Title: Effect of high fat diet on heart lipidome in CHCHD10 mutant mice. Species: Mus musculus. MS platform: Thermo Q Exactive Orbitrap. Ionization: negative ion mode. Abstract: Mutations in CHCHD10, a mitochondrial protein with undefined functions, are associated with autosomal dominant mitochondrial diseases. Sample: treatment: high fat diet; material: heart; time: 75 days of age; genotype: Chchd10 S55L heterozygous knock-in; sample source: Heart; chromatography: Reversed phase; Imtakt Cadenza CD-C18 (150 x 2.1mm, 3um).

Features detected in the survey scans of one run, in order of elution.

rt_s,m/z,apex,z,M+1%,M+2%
943,753.485,6.4e4,-,-,-
943,950.447,5.2e4,-,-,-
944,838.519,3.4e5,1,42,-
944,821.529,3.0e5,1,48,-
944,860.493,1.6e5,1,39,-
944,1539.037,1.2e5,1,72,42
944,905.480,9.3e4,1,47,-
944,931.995,9.3e4,-,-,-
944,851.518,9.2e4,1,50,-
944,859.486,6.1e4,-,-,-
944,855.465,5.7e4,-,-,-
944,362.875,5.7e4,-,-,-
945,902.592,3.9e5,1,52,17
945,837.492,1.6e5,-,-,-
945,791.497,1.2e5,1,42,-
945,811.499,1.2e5,-,-,-
945,1517.055,1.2e5,1,113,71
945,1508.091,1.2e5,1,87,50
945,846.470,1.1e5,-,-,-
945,868.531,1.1e5,-,-,-
945,1535.104,8.8e4,1,58,-
945,1526.021,8.1e4,1,80,-
945,914.458,8.0e4,-,-,-
945,784.549,6.8e4,1,34,-
945,1544.068,6.1e4,1,80,61
945,1561.017,5.9e4,-,-,-
945,740.524,5.3e4,-,-,-
946,858.511,1.9e5,-,-,-
946,777.527,1.5e5,1,23,-
946,688.458,1.1e5,1,47,-
946,909.512,1.1e5,-,-,-
946,873.499,9.4e4,1,53,-
946,1586.119,6.4e4,-,-,-
946,1531.074,6.3e4,-,-,-
947,890.553,1.8e5,1,48,-
949,795.559,1.9e5,1,43,-
949,928.546,9.3e4,1,59,-
950,774.508,2.8e5,-,-,-
950,1012.549,2.1e5,1,55,16
950,835.532,2.1e5,1,35,-
950,856.508,1.7e5,1,63,-
950,768.540,1.0e5,1,49,-
950,1585.120,7.9e4,-,-,-
950,924.498,7.0e4,-,-,-
950,1029.538,5.4e4,-,-,-
951,893.566,5.1e5,-,-,-
951,1221.746,3.0e5,1,70,25
951,778.569,2.5e5,1,53,-
951,866.548,2.3e5,-,-,-
951,961.549,1.7e5,1,37,-
951,924.560,1.1e5,1,42,-
951,1006.533,9.0e4,1,60,-
951,732.564,7.4e4,-,-,-
951,1594.086,7.2e4,1,75,-
952,736.493,4.7e5,1,44,-
952,960.536,7.9e4,-,-,-
952,662.442,7.4e4,-,-,-
952,792.517,7.3e4,-,-,-
953,806.535,1.1e5,-,-,-
953,1003.517,1.0e5,-,-,-
953,1054.524,1.0e5,1,68,-
953,1580.092,7.7e4,1,143,-
953,922.567,6.3e4,-,-,-
953,925.507,6.3e4,1,74,-
953,297.243,5.9e4,-,-,-
954,810.530,2.1e5,1,32,-
954,748.522,1.2e5,-,-,-
954,1037.494,9.2e4,1,88,-
954,895.572,7.6e4,-,-,-
954,952.526,6.3e4,1,67,-
954,810.566,5.4e4,-,-,-
956,869.556,6.1e5,1,38,-
956,986.535,5.3e5,1,61,27
956,936.538,2.2e5,1,42,-
956,908.519,2.1e5,-,-,-
956,916.571,2.0e5,1,63,-
956,1559.101,1.7e5,1,107,56
956,1002.550,1.5e5,-,-,-
956,998.490,1.5e5,-,-,-
956,249.978,1.3e5,-,-,-
956,910.516,1.2e5,-,-,-
956,602.482,8.1e4,-,-,-
956,767.542,7.7e4,-,-,-
956,970.518,7.4e4,-,-,-
956,645.450,6.4e4,-,-,-
957,902.531,4.1e5,1,53,25
957,797.535,2.4e5,1,50,-
957,788.550,1.7e5,-,-,-
957,1000.489,1.3e5,-,-,-
957,995.495,1.1e5,1,92,-
957,982.525,8.4e4,-,-,-
957,950.578,8.1e4,-,-,-
958,934.522,3.7e5,-,-,-
958,834.566,1.4e5,1,44,-
958,964.540,1.3e5,1,70,-
958,1569.067,1.0e5,-,-,-
959,847.533,3.6e5,1,50,11
959,212.643,3.2e5,-,-,-
959,760.492,1.6e5,1,43,-
959,796.514,1.4e5,-,-,-
